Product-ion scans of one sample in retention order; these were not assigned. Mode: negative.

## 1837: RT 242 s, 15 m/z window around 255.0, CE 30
102.99/89
104.99/15
117.00/43
118.96/30
119.05/23
130.98/100
132.98/33
146.96/66
158.98/18
160.98/18
174.95/32
204.95/25
220.93/22
232.95/41

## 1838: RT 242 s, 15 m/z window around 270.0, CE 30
102.99/18
118.96/32
121.03/38
127.11/56
130.98/41
132.98/31
134.04/100
146.96/97
147.01/16
158.98/19
160.98/14
174.96/39
220.93/18
248.92/22

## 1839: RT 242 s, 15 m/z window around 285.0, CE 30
102.99/7
118.96/11
130.98/22
132.98/12
146.96/63
158.98/9
160.98/7
164.01/6
174.96/36
212.14/100
213.15/18
242.15/73
243.16/13
285.08/10

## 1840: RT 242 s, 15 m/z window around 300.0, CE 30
96.96/8
118.96/16
146.96/100
174.96/79
183.01/7
220.93/6
221.15/10
236.10/7
267.14/3
269.15/3
293.18/5
295.17/99
296.17/26
297.15/7

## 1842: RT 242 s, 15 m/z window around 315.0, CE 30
60.01/11
112.00/16
116.05/12
142.06/14
146.96/3
170.06/21
183.01/63
184.02/12
212.14/14
240.14/15
278.92/4
311.17/100
312.17/28
313.17/5

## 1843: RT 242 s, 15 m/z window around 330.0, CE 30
163.00/4
179.03/4
183.01/69
184.01/7
197.03/6
262.94/3
278.92/4
290.94/4
306.91/4
325.18/100
326.19/22
327.13/3
327.18/8

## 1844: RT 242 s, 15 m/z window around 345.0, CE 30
79.98/41
142.06/26
146.96/22
156.01/100
170.06/21
183.01/23
220.93/17
250.92/17
278.92/39
290.94/16
306.91/28
334.91/18
339.20/16
340.13/22

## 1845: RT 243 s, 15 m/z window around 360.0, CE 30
96.96/31
118.96/27
130.98/28
146.96/75
174.96/37
176.96/27
204.95/31
206.95/30
220.93/31
278.92/100
294.90/39
306.92/100
334.91/96
355.16/32

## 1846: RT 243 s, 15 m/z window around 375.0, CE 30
102.99/45
118.96/40
130.98/67
132.98/32
146.96/100
174.96/81
216.97/34
266.90/35
278.92/56
306.91/60
322.89/40
334.91/43
373.18/53
374.19/34

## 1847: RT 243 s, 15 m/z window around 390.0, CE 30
75.01/37
102.99/7
118.96/8
130.98/8
132.98/10
146.96/28
174.96/18
232.95/16
260.94/10
350.89/9
387.15/100
388.15/19
389.15/36
390.15/8

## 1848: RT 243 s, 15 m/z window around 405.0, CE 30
59.01/14
87.01/9
118.96/17
130.98/16
146.96/100
160.98/10
174.96/64
210.07/44
220.93/11
229.08/10
248.92/18
259.09/19
276.92/23
348.18/16

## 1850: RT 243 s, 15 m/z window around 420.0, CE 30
59.01/14
69.03/77
80.96/12
118.96/17
130.98/20
146.96/98
174.96/100
193.13/46
210.07/78
211.08/11
212.14/11
238.07/12
304.91/12
326.11/11

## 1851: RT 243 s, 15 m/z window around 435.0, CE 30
69.03/14
118.96/14
130.98/9
146.96/100
174.96/94
183.01/9
210.07/26
304.91/14
311.17/9
325.18/20
326.19/8
361.18/10
382.86/16
410.85/10

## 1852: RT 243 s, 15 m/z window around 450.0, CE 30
59.01/17
118.96/41
132.98/20
146.96/100
174.95/33
183.01/25
212.14/18
264.90/24
278.92/17
324.09/17
324.89/25
325.18/59
352.89/24
380.88/25

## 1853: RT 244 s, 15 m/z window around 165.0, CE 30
68.99/100
90.97/6
102.99/31
103.99/5
104.99/24
113.10/6
118.96/60
130.98/38
131.98/6
132.98/58
136.93/5
146.96/26
152.97/4
159.10/4

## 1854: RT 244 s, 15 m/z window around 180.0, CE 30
118.96/61
146.96/100
154.95/4
174.96/6

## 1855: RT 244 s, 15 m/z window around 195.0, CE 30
59.01/31
61.99/84
118.96/30
135.04/29
150.94/89
154.95/39
155.14/32
160.98/75
168.95/97
168.96/100
178.93/69
180.97/42
188.97/34
195.14/39

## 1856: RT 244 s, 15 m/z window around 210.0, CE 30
134.96/11
144.01/17
152.97/13
160.98/7
162.95/12
167.14/7
176.96/6
180.96/100
181.97/21
182.96/19
188.97/12
197.99/9
204.03/7
207.14/45

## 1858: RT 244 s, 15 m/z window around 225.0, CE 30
102.99/15
130.98/10
174.99/9
176.96/16
178.93/22
180.96/12
188.97/17
194.98/19
196.94/100
204.95/14
221.15/26
223.03/37
224.03/9
224.94/12

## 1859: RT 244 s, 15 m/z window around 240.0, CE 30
89.01/23
102.99/100
130.98/100
132.98/27
146.96/39
176.96/38
188.97/42
190.97/36
196.94/52
204.95/51
210.96/27
216.97/66
218.97/58
223.03/59

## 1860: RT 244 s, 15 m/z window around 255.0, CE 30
102.99/82
117.00/39
118.96/25
119.05/17
130.98/100
132.98/34
146.96/60
158.98/17
160.98/16
174.96/31
204.95/21
220.93/22
232.95/34
250.02/16

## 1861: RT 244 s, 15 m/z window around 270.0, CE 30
102.99/15
118.96/33
121.03/43
127.11/65
130.98/45
132.98/32
134.04/100
146.96/87
147.01/13
158.98/20
160.98/15
174.95/47
220.93/20
248.92/19

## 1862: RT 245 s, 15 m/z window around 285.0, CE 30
102.99/5
118.96/12
130.98/22
132.98/11
146.96/58
158.98/11
160.98/8
174.96/35
197.12/5
212.14/100
213.15/15
220.93/4
242.15/80
243.16/13

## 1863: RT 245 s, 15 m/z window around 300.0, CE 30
96.96/10
118.96/17
146.96/100
174.95/75
183.01/5
220.15/13
221.15/22
236.11/16
250.02/5
252.02/5
293.18/7
295.17/23
296.17/8
297.15/8

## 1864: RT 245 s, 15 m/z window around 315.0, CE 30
60.01/13
97.03/11
112.00/31
116.05/18
142.06/28
146.96/9
170.06/33
183.01/66
184.02/10
212.14/25
236.91/6
240.14/26
311.17/100
312.17/25

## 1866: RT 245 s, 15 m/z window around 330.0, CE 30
183.01/63
184.02/9
185.01/3
325.18/100
326.19/21
327.13/3
327.18/5

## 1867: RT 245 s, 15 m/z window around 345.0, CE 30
79.98/39
142.06/27
146.96/23
149.02/84
156.01/100
170.06/22
183.01/31
220.93/22
250.92/21
278.92/38
306.91/36
313.13/19
334.91/23
339.20/37

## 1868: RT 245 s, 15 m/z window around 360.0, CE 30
96.96/33
102.99/30
130.98/33
146.96/94
174.95/30
183.01/23
204.95/36
250.92/28
266.90/29
278.92/100
294.90/23
306.92/81
334.91/72
355.16/32

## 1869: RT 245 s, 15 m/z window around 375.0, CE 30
102.99/41
118.96/36
130.98/71
146.96/100
174.95/70
204.95/37
216.97/47
266.90/36
278.92/53
294.89/36
306.91/50
320.06/46
322.89/37
334.91/43

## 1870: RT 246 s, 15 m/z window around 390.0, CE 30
72.99/6
75.01/47
101.02/5
118.96/4
146.96/13
174.96/12
185.09/5
232.95/7
260.94/5
350.89/4
387.15/100
388.15/22
389.14/41
390.15/13

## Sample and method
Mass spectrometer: Thermo Q Exactive Orbitrap
Material: small molecule standard mixes
Run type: standard
Method: negative ion mode, C18 reversed phase
This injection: pulldowngroup: standards; chromatography: Reversed phase; Thermo Hypersil GOLD aQ C18 (100 x 2.1mm,1.9um); sample source: standards (STD)
Project: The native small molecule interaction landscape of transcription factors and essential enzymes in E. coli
